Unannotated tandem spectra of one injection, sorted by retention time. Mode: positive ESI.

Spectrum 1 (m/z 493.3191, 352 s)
107.964=11
135.088=11
142.058=11
149.016=10
171.055=12
196.112=10
202.108=10
261.084=11
278.125=12
297.018=11
328.175=9
334.029=9
334.848=10
337.933=15
341.936=13
351.118=9
362.308=12
362.998=10
369.156=11
381.184=9
383.188=11
409.165=10
419.174=9
439.033=10
460.082=11
462.780=10
465.335=17
493.313=100

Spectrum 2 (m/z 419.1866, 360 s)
119.082=26
123.008=25
140.147=28
146.987=31
160.924=32
187.957=19
193.928=23
201.136=25
205.139=28
206.006=27
226.918=21
230.956=31
247.188=27
248.821=20
269.248=29
283.262=21
285.126=21
289.015=21
303.016=32
311.076=24
323.151=29
338.980=37
359.288=23
360.058=22
375.732=31
385.037=26
391.240=22
419.182=100

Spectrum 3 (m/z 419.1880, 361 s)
121.066=62
132.083=100
146.991=85
151.960=65
154.125=75
168.028=91
186.084=80
199.089=64
206.109=62
214.943=64
217.084=60
249.041=80
251.042=89
265.116=60
267.172=76
279.056=62
279.947=91
285.100=67
295.072=73
295.209=96
296.185=82
301.832=64
308.921=64
316.187=69
320.053=65
344.041=82
355.123=60
396.989=64

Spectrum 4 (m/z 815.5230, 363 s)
99.999=55
107.970=67
135.975=76
184.110=60
226.750=69
226.960=76
243.935=60
255.127=60
343.130=59
357.143=84
371.159=72
430.199=62
456.911=55
497.224=59
509.904=81
519.713=55
523.267=78
552.073=57
558.691=60
599.864=57
604.788=60
607.203=69
630.933=57
694.005=55
708.314=100
764.124=76
806.788=71
813.450=62

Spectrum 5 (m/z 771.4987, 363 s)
123.081=90
135.002=73
199.103=83
222.033=75
224.985=71
226.942=60
262.095=79
288.149=83
303.970=85
337.907=81
342.216=71
364.999=90
387.149=90
403.244=96
420.969=100
434.192=69
437.841=67
452.319=77
537.366=69
564.791=75
595.683=65
606.678=69
638.706=77
639.995=69
655.047=85
673.876=62
685.338=77
705.324=69

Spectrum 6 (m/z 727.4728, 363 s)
140.065=76
148.082=68
159.073=80
165.990=64
169.077=66
185.097=88
213.949=56
226.273=80
228.103=66
228.131=66
230.116=71
256.808=68
259.107=71
287.153=81
288.179=100
317.218=54
331.158=76
355.123=59
361.180=59
364.824=54
391.165=56
392.327=93
441.794=66
599.128=73
601.278=58
601.315=86
643.338=81
693.119=66

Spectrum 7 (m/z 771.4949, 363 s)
181.982=32
199.095=32
226.956=37
232.089=30
241.064=39
243.117=30
243.142=30
248.218=30
255.133=29
258.146=33
271.152=27
306.121=31
331.175=36
357.140=33
358.152=28
383.164=28
394.324=30
455.958=30
528.813=30
548.104=28
645.348=30
655.678=33
685.386=100
686.364=38
697.127=31
700.505=28
737.347=28
767.720=28

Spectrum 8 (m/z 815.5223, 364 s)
149.120=8
200.096=10
206.896=11
221.079=7
229.102=7
348.166=9
366.015=8
384.853=8
407.130=8
440.360=7
463.238=9
463.790=7
464.155=7
468.190=7
481.951=11
515.148=8
537.402=7
557.083=7
582.317=9
625.072=7
689.936=7
706.196=8
740.594=10
757.278=9
770.458=9
788.021=7
811.016=8
815.511=100

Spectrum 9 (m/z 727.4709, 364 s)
110.960=12
124.076=15
161.093=12
171.060=12
172.024=11
177.115=12
203.949=13
366.906=13
376.770=18
386.221=13
424.927=12
432.013=17
432.986=13
474.824=14
480.248=12
507.273=12
514.584=18
537.624=12
578.467=19
596.057=13
601.307=12
602.342=11
626.775=12
629.699=12
641.329=21
723.962=14
725.875=14
727.460=100

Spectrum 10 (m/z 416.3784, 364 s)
66.983=26
84.963=16
108.959=15
114.088=45
121.029=13
132.100=83
133.103=18
134.092=14
147.861=22
151.120=16
157.076=23
172.110=18
201.111=18
201.975=15
212.081=13
214.118=14
228.118=15
250.966=17
283.143=16
300.371=18
311.034=18
311.288=100
312.290=28
337.102=13
347.126=18
375.203=14
398.362=18
416.374=14

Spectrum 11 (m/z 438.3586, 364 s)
132.103=100
132.156=7
133.082=26
155.946=20
175.854=20
188.148=28
238.989=19
278.009=16
278.862=22
283.267=22
290.912=15
290.953=15
308.871=25
315.794=21
323.222=20
326.332=12
327.081=8
334.087=27
340.313=31
359.238=16
366.884=18
369.163=13
371.168=21
374.848=13
383.140=23
399.149=22
435.258=19

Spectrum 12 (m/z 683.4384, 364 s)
170.090=13
183.101=15
197.041=18
201.108=13
215.089=13
228.123=15
257.135=12
264.974=12
310.188=13
315.179=12
350.889=12
359.279=13
412.812=14
423.144=13
464.292=18
473.225=11
483.192=14
506.762=14
512.338=13
519.077=13
533.143=12
598.328=11
599.346=12
634.843=17
675.773=16
680.324=12
680.476=13
683.440=100

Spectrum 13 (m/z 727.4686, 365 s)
140.086=4
169.082=3
185.073=3
185.129=3
186.080=4
191.940=3
238.107=3
258.140=3
262.101=3
287.147=5
289.004=3
301.159=3
331.174=3
361.153=3
413.370=3
438.353=3
471.715=3
475.340=3
493.246=3
527.971=4
531.141=3
569.146=3
641.349=15
642.364=5
679.929=4
717.069=3
724.320=4
727.459=100

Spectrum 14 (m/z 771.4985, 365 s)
155.065=60
166.162=100
171.112=75
219.130=85
228.139=60
246.096=57
288.148=55
301.127=62
318.161=60
331.157=69
349.028=86
371.162=65
375.203=57
387.262=51
399.889=54
423.774=60
425.329=66
437.233=58
443.280=68
459.283=51
465.129=54
537.384=55
561.130=58
637.645=60
687.376=66
738.883=68
751.685=58
766.860=68

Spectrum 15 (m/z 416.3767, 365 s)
85.892=14
107.078=13
114.093=26
122.071=28
132.102=57
133.000=25
147.977=18
149.130=16
219.855=21
222.903=19
227.139=12
287.156=19
290.057=15
293.160=24
298.160=20
304.952=18
310.844=23
310.998=25
311.291=100
312.289=36
313.217=25
313.291=17
315.879=19
337.212=15
339.339=16
352.140=15
353.149=24
360.257=22

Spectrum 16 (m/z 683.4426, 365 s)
112.049=6
126.064=7
155.060=6
156.074=6
184.107=6
190.176=9
214.118=6
220.934=8
241.172=6
243.124=9
259.106=7
271.145=6
271.224=6
327.070=6
331.172=6
347.156=7
355.171=6
407.769=7
419.224=6
448.892=6
528.891=7
541.674=6
592.655=7
593.877=11
597.328=10
612.063=7
680.472=9
683.433=100

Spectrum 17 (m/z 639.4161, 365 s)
172.079=10
186.087=12
215.089=10
221.959=9
257.130=12
259.106=10
269.898=9
276.124=11
290.078=10
302.136=10
322.800=10
331.128=12
335.161=12
338.811=10
365.269=11
373.193=11
375.203=19
391.200=11
403.767=9
413.200=11
498.925=11
507.107=10
536.332=11
539.896=10
615.500=11
616.863=9
637.399=10
639.407=100

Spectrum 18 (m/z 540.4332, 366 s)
95.085=15
97.857=20
102.094=16
123.115=19
124.121=14
200.082=15
201.012=21
260.171=12
270.179=16
280.080=17
283.260=73
300.281=17
301.123=13
319.949=18
323.219=17
328.854=14
338.950=13
340.319=100
341.325=58
366.339=17
412.735=14
419.186=14
422.411=12
518.374=17
520.279=13
529.697=16
537.254=16
537.351=12

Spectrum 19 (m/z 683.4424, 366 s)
107.963=3
127.041=2
155.070=3
171.061=3
196.079=2
202.080=2
229.117=2
243.117=5
259.100=2
287.144=3
303.137=2
306.818=2
329.269=2
331.172=5
348.158=2
370.196=3
391.200=3
405.158=3
419.225=3
435.213=3
464.541=2
575.340=2
597.322=12
598.322=5
614.409=2
667.289=3
671.408=3
683.433=100

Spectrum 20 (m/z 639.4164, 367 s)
123.116=42
156.074=57
170.090=41
180.915=41
186.089=43
199.092=46
200.096=38
227.022=53
230.116=43
235.057=42
241.129=45
243.099=47
271.153=38
272.156=39
277.031=38
287.155=47
301.130=67
303.138=40
347.181=37
361.189=100
362.759=37
391.126=44
391.186=41
402.996=43
472.572=47
474.131=37
501.770=45
611.521=51

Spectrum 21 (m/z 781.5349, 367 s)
192.909=17
206.160=11
239.149=13
245.145=15
288.916=11
321.732=13
325.844=14
354.823=14
361.172=11
380.092=17
401.160=10
406.865=11
409.237=18
436.214=10
451.858=14
486.229=10
496.802=14
501.462=10
531.122=12
572.089=16
603.100=14
664.725=11
696.050=11
744.461=14
754.563=11
765.285=12
779.506=10
781.533=100

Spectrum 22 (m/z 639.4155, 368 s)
95.892=34
111.043=30
155.069=38
156.076=35
199.095=51
200.101=32
214.103=29
215.077=34
235.062=31
243.121=28
272.156=33
287.138=52
288.159=29
301.142=40
305.119=33
349.165=31
351.057=35
361.185=46
361.267=32
362.192=43
375.200=43
391.205=32
450.289=28
490.055=30
553.289=100
554.294=60
567.312=32
615.154=30

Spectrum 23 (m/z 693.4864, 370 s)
124.156=45
231.237=55
286.900=41
321.661=36
370.844=40
371.166=51
376.276=50
377.837=41
409.732=53
419.176=100
468.392=40
498.129=45
504.819=40
505.871=49
514.954=50
525.288=43
526.299=55
528.772=44
529.866=40
534.757=55
536.138=50
544.973=38
559.910=49
560.136=50
572.241=46
621.330=56
690.134=54
691.426=53

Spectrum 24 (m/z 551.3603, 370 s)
112.053=4
115.035=4
127.043=6
155.068=6
171.067=4
175.893=4
186.082=13
188.066=5
192.135=7
199.094=5
216.097=4
243.108=5
262.307=4
280.840=4
281.728=4
287.709=5
304.147=5
331.166=5
339.177=4
425.216=6
452.171=5
461.342=5
466.249=5
512.275=5
542.276=5
545.307=5
547.070=5
551.353=100

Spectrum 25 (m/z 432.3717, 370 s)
125.100=9
135.117=10
140.888=15
149.996=12
154.090=12
172.113=15
225.149=15
231.028=8
231.140=9
240.755=13
245.061=11
249.078=8
251.080=10
258.140=12
259.119=9
277.869=8
289.126=9
311.293=100
312.296=28
335.861=9
347.768=11
351.053=9
371.162=13
383.020=11
398.322=12
401.981=8
403.223=14
429.312=13

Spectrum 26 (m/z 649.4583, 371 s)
147.081=81
150.973=96
175.947=87
199.064=87
247.892=81
256.053=81
260.136=88
294.867=77
354.925=94
378.945=77
380.962=87
399.898=83
404.184=73
407.805=90
462.947=81
466.165=81
481.209=94
481.271=90
530.999=73
531.155=83
537.431=81
539.874=75
555.544=87
557.065=100
558.550=92
571.323=73
596.967=85
613.153=87

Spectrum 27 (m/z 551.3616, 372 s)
55.945=24
111.040=50
112.056=22
126.063=26
127.034=58
141.055=38
155.064=29
156.072=48
161.068=25
175.991=26
184.107=26
185.078=24
188.080=25
199.094=44
201.012=24
215.091=33
218.073=41
271.070=24
287.150=52
303.146=56
331.168=29
349.434=26
419.190=23
449.399=22
465.240=100
466.268=28
480.301=24
546.219=23

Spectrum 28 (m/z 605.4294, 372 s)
118.141=2
139.817=3
164.055=4
201.037=3
210.080=4
257.897=2
275.202=3
282.896=3
285.136=4
296.143=2
311.216=3
363.218=3
364.049=3
373.209=3
380.737=2
425.140=4
437.234=3
449.827=4
453.527=2
478.044=3
485.212=3
494.299=2
499.984=3
523.263=3
539.597=3
562.348=3
566.334=3
605.423=100

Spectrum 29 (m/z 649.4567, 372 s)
74.960=29
142.157=24
143.156=21
196.241=25
203.100=22
227.083=16
227.116=19
231.168=23
235.042=17
250.173=25
321.964=15
343.997=21
347.164=22
355.097=15
371.166=18
374.914=17
380.384=21
402.856=16
409.813=15
419.182=17
449.095=21
450.835=19
482.248=22
512.068=16
541.267=17
581.290=19
603.413=16
649.447=100

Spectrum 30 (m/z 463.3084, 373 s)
51.072=73
91.118=89
97.097=95
127.040=70
136.110=77
140.992=80
142.055=89
144.962=100
195.052=91
197.173=68
199.089=64
219.033=71
243.118=66
249.138=89
285.170=73
300.879=89
303.176=86
305.739=71
313.196=70
326.250=71
337.158=84
374.067=88
378.205=75
381.977=89
416.156=89
419.011=70
424.460=71
461.287=80

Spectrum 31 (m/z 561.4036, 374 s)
126.098=3
134.970=3
156.949=3
227.103=5
262.217=3
288.919=4
291.972=5
292.231=3
315.209=4
331.668=4
347.765=3
363.202=3
371.166=6
388.218=5
388.336=3
390.099=4
392.359=3
393.209=3
398.180=4
455.954=4
470.182=3
482.091=3
484.239=4
487.490=3
500.482=4
536.863=3
555.196=4
561.396=100

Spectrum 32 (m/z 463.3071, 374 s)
65.901=5
97.042=6
125.089=5
156.073=5
172.934=7
199.094=6
212.957=5
226.016=5
233.185=6
272.163=5
274.126=6
280.014=5
287.983=5
318.285=6
335.081=6
337.155=13
341.211=6
355.142=5
358.755=5
359.208=5
374.059=6
377.185=9
392.229=6
399.376=7
401.180=5
419.928=5
420.323=5
463.301=100

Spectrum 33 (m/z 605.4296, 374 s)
171.099=15
173.080=14
207.139=11
233.209=13
239.161=12
240.922=14
275.998=12
292.885=11
301.151=10
307.156=12
307.893=11
315.187=25
316.212=15
329.150=16
346.404=13
376.952=14
382.813=11
419.182=10
433.350=13
441.288=13
470.018=17
479.328=15
505.965=14
550.222=13
563.084=13
596.743=14
603.393=16
605.421=100

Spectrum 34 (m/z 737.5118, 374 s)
165.947=9
201.144=8
222.110=10
226.953=16
311.023=10
319.110=10
327.945=8
331.241=11
358.891=7
383.148=7
405.160=7
412.816=10
424.910=7
442.288=6
447.868=10
453.170=10
475.905=16
480.396=12
498.405=7
523.194=11
523.799=9
532.100=7
533.221=10
620.369=10
644.039=9
735.473=9
735.587=7
737.503=100

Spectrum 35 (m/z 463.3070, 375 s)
111.038=6
127.038=6
141.046=8
156.065=7
202.091=11
206.049=6
219.107=8
222.906=8
225.116=7
282.096=9
316.198=6
323.219=9
337.161=5
379.193=8
383.145=8
385.279=6
388.199=7
389.836=9
401.156=7
419.186=6
434.205=9
437.192=6
443.117=6
445.895=10
446.471=8
453.243=6
455.296=5
463.303=100

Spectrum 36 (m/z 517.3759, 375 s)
126.033=5
129.985=4
147.083=4
239.005=4
249.842=4
253.080=4
293.079=4
293.195=4
305.853=4
308.176=4
315.183=4
340.084=5
340.921=5
349.185=5
384.830=5
390.394=4
393.839=4
400.029=4
418.840=5
445.248=4
455.134=4
461.086=6
483.368=4
488.321=4
492.826=5
513.068=4
515.337=6
517.369=100

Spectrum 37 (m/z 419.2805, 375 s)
101.111=11
117.059=10
131.063=11
133.062=11
139.070=13
142.062=8
149.020=11
153.061=13
168.947=10
169.110=9
171.068=11
172.061=9
180.041=9
187.074=9
221.861=8
254.863=10
255.000=10
268.165=9
275.093=8
291.123=9
292.121=9
293.134=11
299.145=10
312.281=9
313.203=9
321.211=9
321.247=12
419.275=100

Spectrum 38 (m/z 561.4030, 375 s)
144.995=58
180.940=32
181.057=55
194.119=66
254.126=100
309.155=65
326.894=55
346.249=73
348.166=66
388.842=44
389.074=48
391.681=61
393.195=55
405.177=50
406.191=55
408.151=42
413.994=44
418.139=47
428.784=52
433.106=53
456.256=50
469.949=68
481.134=26
481.187=73
494.162=60
511.181=66
524.766=31
559.378=63

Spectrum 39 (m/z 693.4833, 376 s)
133.059=12
156.989=8
186.084=9
220.946=9
228.134=5
256.008=9
278.909=9
309.898=6
361.161=5
374.190=6
382.845=7
390.217=8
413.256=9
415.811=6
419.194=6
447.814=8
484.248=8
539.199=8
597.351=8
605.821=7
606.409=9
621.416=6
623.630=6
663.757=8
675.474=7
678.706=5
691.359=8
693.474=100

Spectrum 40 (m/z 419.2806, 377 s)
120.083=23
124.134=12
131.056=16
186.924=16
199.095=13
202.861=23
203.188=22
218.120=22
222.891=16
222.971=13
230.116=18
242.925=16
248.764=16
286.074=10
292.132=14
293.154=13
296.832=20
304.896=14
331.150=15
333.171=21
334.178=14
337.157=17
343.100=15
348.177=17
356.884=13
361.077=14
397.143=14
419.276=100

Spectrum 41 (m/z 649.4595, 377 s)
215.089=60
227.127=43
230.116=54
262.914=44
264.873=54
283.156=70
320.149=46
335.183=73
354.193=73
370.123=50
371.150=53
372.163=100
374.232=61
375.239=70
388.191=43
412.472=46
420.850=46
445.269=67
448.239=59
479.759=43
520.901=76
554.394=66
559.123=56
563.235=70
591.396=49
604.420=49
609.883=50
622.313=46

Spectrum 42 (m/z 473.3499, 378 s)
162.983=91
172.032=74
176.919=94
176.940=66
213.021=79
224.940=75
226.028=77
226.153=75
231.940=85
236.938=81
254.983=72
265.074=62
267.953=74
279.098=83
292.935=83
317.114=68
335.241=87
339.217=75
346.904=77
352.177=91
363.897=66
369.155=66
370.177=100
401.172=87
403.219=79
409.007=81
430.029=77
446.929=68

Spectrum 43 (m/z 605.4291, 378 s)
157.019=7
182.988=6
201.037=5
234.862=6
246.137=6
323.723=6
332.223=5
332.285=7
336.992=6
346.870=6
355.216=9
363.160=6
384.197=6
387.222=6
392.839=8
397.342=9
414.804=5
443.976=8
451.806=5
459.159=7
480.837=5
536.350=7
537.305=6
548.672=5
581.275=6
590.646=7
602.884=8
605.422=100

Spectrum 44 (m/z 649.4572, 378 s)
129.980=57
137.061=61
139.077=51
175.954=100
199.100=93
213.027=54
224.910=51
261.145=54
276.901=62
291.102=66
323.226=43
325.100=82
331.222=52
336.916=66
347.163=54
366.836=72
388.273=46
395.954=75
405.201=66
406.808=51
441.267=54
530.301=51
537.102=46
561.040=64
561.663=48
570.091=56
647.361=46
647.437=51

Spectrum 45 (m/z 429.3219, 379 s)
72.985=10
121.964=11
139.893=10
163.859=17
182.093=10
214.847=11
219.136=11
220.151=13
220.189=11
224.191=16
239.291=10
260.194=11
260.268=17
274.859=15
289.814=11
291.177=11
295.976=11
300.965=16
311.295=12
317.225=13
321.218=11
322.207=12
344.178=11
358.183=15
371.149=16
372.172=12
406.492=12
429.316=100

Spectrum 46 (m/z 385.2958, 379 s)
136.924=18
147.105=13
157.938=21
158.963=6
204.848=11
210.132=17
217.158=11
229.051=13
236.109=16
242.219=8
244.849=12
246.125=20
247.899=12
252.875=14
258.908=17
266.213=4
270.340=18
286.812=14
291.871=11
294.860=20
301.134=13
323.123=14
326.171=9
352.106=12
364.129=17
367.143=10
385.292=100

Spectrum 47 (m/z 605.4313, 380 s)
154.939=100
177.113=37
184.897=64
218.906=46
235.806=66
240.073=75
245.133=71
294.174=83
301.162=83
305.878=58
331.158=58
334.200=73
350.294=73
356.862=68
362.873=78
369.225=49
372.164=47
374.772=88
387.951=85
467.213=63
475.879=97
485.519=83
497.237=47
516.107=49
518.855=59
520.216=66
537.393=73
552.054=64

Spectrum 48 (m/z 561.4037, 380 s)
142.946=7
195.917=7
226.960=7
232.074=7
289.939=6
291.154=5
292.813=7
293.177=13
342.326=7
350.271=5
361.172=7
370.833=6
372.779=6
381.219=6
401.200=7
403.196=6
412.833=8
413.347=6
415.202=6
444.463=6
478.810=7
492.318=7
492.482=7
493.596=6
496.762=7
546.429=6
548.077=6
561.397=100

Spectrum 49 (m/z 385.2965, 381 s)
119.012=36
139.886=65
144.098=76
144.911=65
147.035=80
154.068=60
160.840=22
192.014=20
256.170=58
257.916=58
258.930=51
271.086=96
302.043=60
318.864=36
322.039=64
323.136=20
325.233=73
326.973=100
361.751=25
363.771=20
368.869=78
368.979=18
369.236=73

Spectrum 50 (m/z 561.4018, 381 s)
123.988=13
124.967=17
156.954=11
218.859=16
222.917=11
228.997=13
272.902=14
277.127=10
278.155=19
289.132=12
293.169=15
331.248=15
333.149=11
346.856=12
357.234=11
367.883=11
398.863=13
404.860=12
412.844=8
415.230=9
419.190=9
419.247=14
455.440=12
488.052=10
515.139=14
550.460=14
556.496=10
561.394=100

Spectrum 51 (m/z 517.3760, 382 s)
142.076=90
147.109=87
162.024=73
167.908=85
207.179=92
213.134=78
224.757=80
250.896=82
257.152=85
278.088=62
307.145=82
319.885=70
369.227=75
372.835=75
383.748=78
392.184=77
397.794=78
407.205=85
407.844=77
422.230=100
433.142=90
445.335=58
474.836=62
478.156=87
480.295=70
482.028=87
485.088=60
490.155=90

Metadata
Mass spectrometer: maXis
Dose: 10 µM
Run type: standard
Extract: methanol
Data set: NIH Pharmacologically Active Library
